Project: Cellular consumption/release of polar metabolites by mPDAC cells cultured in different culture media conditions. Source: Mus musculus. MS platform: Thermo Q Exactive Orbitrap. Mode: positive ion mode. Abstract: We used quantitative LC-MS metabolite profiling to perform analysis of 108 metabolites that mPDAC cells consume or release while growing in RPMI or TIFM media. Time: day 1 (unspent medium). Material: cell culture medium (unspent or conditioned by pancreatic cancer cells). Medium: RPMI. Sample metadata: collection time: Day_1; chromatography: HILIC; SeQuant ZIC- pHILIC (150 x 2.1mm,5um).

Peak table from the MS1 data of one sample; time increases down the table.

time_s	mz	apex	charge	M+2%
367	74.229	9.0e4	-	-
369	159.566	4.3e5	-	-
369	218.123	3.8e5	-	-
369	329.143	2.9e5	-	-
369	424.002	2.6e5	-	-
369	865.304	2.3e5	-	-
369	350.419	1.9e5	-	-
369	228.124	1.8e5	-	-
369	440.385	1.7e5	-	-
369	216.328	1.6e5	-	-
369	89.217	1.5e5	-	-
369	115.942	1.5e5	-	-
369	243.182	1.5e5	-	-
369	94.785	1.4e5	-	-
369	97.533	1.4e5	-	-
369	586.860	1.4e5	-	-
369	506.436	1.4e5	-	-
369	192.272	1.4e5	-	-
369	340.813	1.4e5	-	-
369	216.059	1.3e5	-	-
369	287.220	1.2e5	-	-
369	395.814	1.2e5	-	-
369	108.151	1.2e5	-	-
369	206.400	1.1e5	-	-
369	72.699	1.1e5	-	-
369	71.804	1.1e5	-	-
369	82.284	1.1e5	-	-
369	189.124	1.0e5	-	-
369	99.431	1.0e5	-	-
369	72.399	9.5e4	-	-
369	73.610	8.7e4	-	-
370	638.274	4.0e5	-	-
370	212.085	3.1e5	-	-
370	274.275	2.7e5	-	-
370	662.501	2.3e5	-	-
370	159.625	2.2e5	-	-
370	75.032	2.2e5	-	-
370	826.717	2.0e5	-	-
370	149.337	1.7e5	-	-
370	753.796	1.7e5	-	-
370	125.920	1.5e5	-	-
370	119.328	1.4e5	-	-
370	211.764	1.4e5	-	-
370	325.179	1.4e5	-	-
370	237.908	1.4e5	-	-
370	245.196	1.4e5	-	-
370	320.607	1.3e5	-	-
370	81.562	1.3e5	-	-
370	119.962	1.2e5	-	-
370	102.889	1.2e5	-	-
370	84.064	1.2e5	-	-
370	88.801	1.1e5	-	-
370	115.618	1.1e5	-	-
370	104.427	1.0e5	-	-
371	74.097	5.7e5	-	-
371	444.271	2.5e5	-	-
371	200.165	2.5e5	-	-
371	824.701	2.0e5	-	-
371	168.069	1.9e5	-	-
371	232.649	1.8e5	-	-
371	188.492	1.8e5	-	-
371	168.776	1.7e5	-	-
371	184.731	1.7e5	-	-
371	250.887	1.7e5	-	-
371	294.445	1.7e5	-	-
371	222.113	1.6e5	-	-
371	262.144	1.5e5	-	-
371	98.813	1.5e5	-	-
371	437.021	1.5e5	-	-
371	170.081	1.5e5	-	-
371	354.337	1.4e5	-	-
371	165.625	1.4e5	-	-
371	256.781	1.4e5	-	-
371	162.562	1.4e5	-	-
371	244.119	1.3e5	-	-
371	220.133	1.3e5	-	-
371	360.172	1.2e5	-	-
371	107.608	1.2e5	-	-
371	94.053	1.2e5	-	-
371	359.291	1.1e5	-	-
371	82.646	1.0e5	-	-
371	88.810	9.8e4	-	-
371	356.372	9.7e4	-	-
371	93.018	9.6e4	-	-
371	546.307	9.3e4	-	-
371	90.042	9.3e4	-	-
371	80.500	7.4e4	-	-
372	424.104	2.4e5	-	-
372	159.508	2.1e5	-	-
372	425.302	2.1e5	-	-
372	514.313	2.1e5	-	-
372	350.413	1.8e5	-	-
372	173.137	1.8e5	-	-
372	411.560	1.4e5	-	-
372	312.402	1.4e5	-	-
372	73.029	1.4e5	-	-
372	301.950	1.4e5	-	-
372	115.978	1.1e5	-	-
372	85.200	1.1e5	-	-
372	541.362	1.1e5	-	-
